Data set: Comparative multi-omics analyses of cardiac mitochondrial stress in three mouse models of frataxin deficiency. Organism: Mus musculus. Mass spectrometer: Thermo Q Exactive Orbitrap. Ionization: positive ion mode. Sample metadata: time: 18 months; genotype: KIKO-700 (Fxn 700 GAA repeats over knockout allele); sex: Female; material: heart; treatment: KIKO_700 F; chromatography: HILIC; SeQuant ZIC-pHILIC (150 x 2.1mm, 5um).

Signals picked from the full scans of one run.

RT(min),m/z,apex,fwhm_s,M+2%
14.36,348.070,3.0e6,5,-
14.36,130.050,2.9e6,5,-
14.36,137.046,1.8e6,5,-
14.36,148.004,1.3e6,5,-
14.36,144.102,1.0e6,5,-
14.36,140.002,9.4e5,5,-
14.36,184.073,9.2e5,5,-
14.36,146.118,6.0e5,5,-
14.36,134.045,5.5e5,5,-
14.36,136.048,5.3e5,12,-
14.36,173.021,4.9e5,5,-
14.36,133.074,4.5e5,5,-
14.36,104.107,4.3e5,5,-
14.36,154.059,4.2e5,5,-
14.41,136.062,2.0e6,25,-
14.41,181.029,8.8e5,51,-
14.45,123.055,2.9e6,36,-
14.59,338.031,2.9e6,17,4
14.59,360.013,6.2e5,17,4
14.65,83.060,1.7e6,20,-
14.65,161.129,9.5e5,8,-
14.74,136.062,1.9e6,12,-
14.74,161.129,1.5e6,5,-
14.81,165.051,5.7e5,127,-
14.99,123.055,2.7e6,15,-
14.99,136.062,1.8e6,13,-
15.01,181.029,9.7e5,22,-
15.08,246.181,5.6e6,23,1
15.15,122.081,2.4e6,27,-
15.15,118.086,2.0e6,27,-
15.22,123.055,2.8e6,9,-
15.22,181.029,9.3e5,7,-
15.31,464.082,6.4e5,16,4
15.44,123.055,2.8e6,20,-
15.44,181.029,9.3e5,18,-
15.49,136.062,1.8e6,18,-
15.51,147.113,1.4e6,5,-
15.62,147.113,8.3e6,7,-
15.62,130.086,1.8e6,7,-
15.67,122.081,2.3e6,67,-
15.69,83.060,1.6e6,26,-
15.74,169.095,4.4e5,23,-
15.76,130.086,3.1e6,17,-
15.78,147.113,1.6e7,17,-
15.78,148.116,1.1e6,20,-
15.80,136.062,1.7e6,23,-
15.80,130.159,7.3e5,385,-
15.82,191.077,4.4e5,25,-
15.94,118.086,2.1e6,70,-
15.98,158.154,5.4e5,86,-
16.03,175.119,6.6e6,7,-
16.16,175.119,1.5e7,8,-
16.25,175.119,1.8e7,7,-
16.25,136.062,1.8e6,27,-
16.25,171.149,1.3e6,181,-
16.36,123.055,2.9e6,79,-
16.36,197.101,7.0e5,27,-
16.38,114.091,9.1e5,117,-
16.65,126.022,1.9e6,7,-
16.68,132.077,3.3e7,7,-
16.68,162.113,5.8e6,7,-
16.68,122.081,2.6e6,26,-
16.68,204.123,2.2e6,7,-
16.68,118.086,2.0e6,23,-
16.68,229.155,1.2e6,8,-
16.68,160.133,9.8e5,7,-
16.68,147.076,9.0e5,8,-
16.68,104.107,4.9e5,9,-
16.68,90.055,4.8e5,155,-
16.70,136.062,1.9e6,24,-
16.70,268.104,1.1e6,15,-
16.70,222.055,5.1e5,267,-
16.85,181.028,9.8e5,82,-
16.85,165.051,6.0e5,155,-
16.99,181.029,9.7e5,35,-
17.06,132.077,6.7e6,5,-
17.06,122.081,2.0e6,11,-
17.06,118.086,1.8e6,11,-
17.06,126.022,5.7e5,5,-
17.10,123.055,2.8e6,16,-
17.13,122.081,2.0e6,10,-
17.15,136.062,1.6e6,10,-
17.26,118.086,2.0e6,19,-
17.26,204.123,4.3e5,8,-
17.31,123.055,2.8e6,8,-
17.31,126.022,5.2e5,8,-
17.44,118.086,2.0e6,5,-
17.44,122.081,1.9e6,5,-
17.47,123.055,2.7e6,7,-
17.47,136.062,1.5e6,8,-
17.47,88.112,4.4e5,513,-
17.49,114.091,8.7e5,5,-
